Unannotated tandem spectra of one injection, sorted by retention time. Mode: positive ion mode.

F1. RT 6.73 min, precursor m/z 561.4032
strong (>30%): 559.3793 557.8834 431.7039 419.2006 357.1522 290.9740 281.1396 221.9268 216.9454 158.9706

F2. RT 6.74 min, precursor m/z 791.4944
strong (>30%): 791.4910
medium (5-30%): 735.4203 354.8012 320.8616 313.0015 298.8247 226.9501 146.9107 131.0685 121.0306

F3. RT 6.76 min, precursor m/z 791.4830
strong (>30%): 735.4339 456.8496 315.1897 286.9754 252.8742 216.9271 200.9541 170.9618 146.9253 90.9770

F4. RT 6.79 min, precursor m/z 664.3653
strong (>30%): 664.3654
medium (5-30%): 608.3134 356.8473 320.8694 291.0282 259.1088 252.8766 226.9547 202.8953 200.9510

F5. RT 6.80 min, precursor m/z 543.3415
strong (>30%): 543.3457 407.2426 200.9527
medium (5-30%): 540.5319 487.2764 476.2871 408.2433 311.2946 232.1321 128.9536

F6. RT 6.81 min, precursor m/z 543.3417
strong (>30%): 543.3391 407.2410 200.9529
medium (5-30%): 540.5254 477.3033 476.3004 409.2590 408.2434 320.8632 266.1514

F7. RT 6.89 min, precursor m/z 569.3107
strong (>30%): 569.3140 226.9522 158.9629 90.9768
medium (5-30%): 495.2398 321.1783 265.1193 235.1418 200.9484 184.8890

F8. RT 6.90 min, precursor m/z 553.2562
strong (>30%): 553.2578 550.6319
medium (5-30%): 551.6290 488.2994 437.2625 419.1856
weak (<5%): 518.3449 344.2330 200.8645 128.9534

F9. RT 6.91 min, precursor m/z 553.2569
strong (>30%): 553.2565 550.6271
medium (5-30%): 551.6303
weak (<5%): 551.3675 420.1915 419.1759 299.3513 184.8889 158.9651 80.9474

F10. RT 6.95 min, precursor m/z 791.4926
strong (>30%): 791.4931
medium (5-30%): 320.8631 226.9545
weak (<5%): 737.4374 736.4348 735.4243 454.7553 285.8069 216.9240 200.9512

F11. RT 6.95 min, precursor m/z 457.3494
strong (>30%): 457.3520
medium (5-30%): 252.8796 185.8891 184.8909
weak (<5%): 332.1555 194.9865 181.0873 149.0922 128.9557 90.9760

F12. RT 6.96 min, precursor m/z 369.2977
strong (>30%): 369.2958
medium (5-30%): 204.9331 184.8889
weak (<5%): 285.2979 284.9772 267.1276 229.1966 180.1752 113.0616 83.0603

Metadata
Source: Cutibacterium acnes
Mass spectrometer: maXis
Extract: methanol
Material: bacterial culture
Medium: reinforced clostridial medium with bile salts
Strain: Propionibacterium acnes HL013PA2
Method: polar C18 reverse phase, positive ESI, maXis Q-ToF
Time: 72 h anaerobic incubation
Project: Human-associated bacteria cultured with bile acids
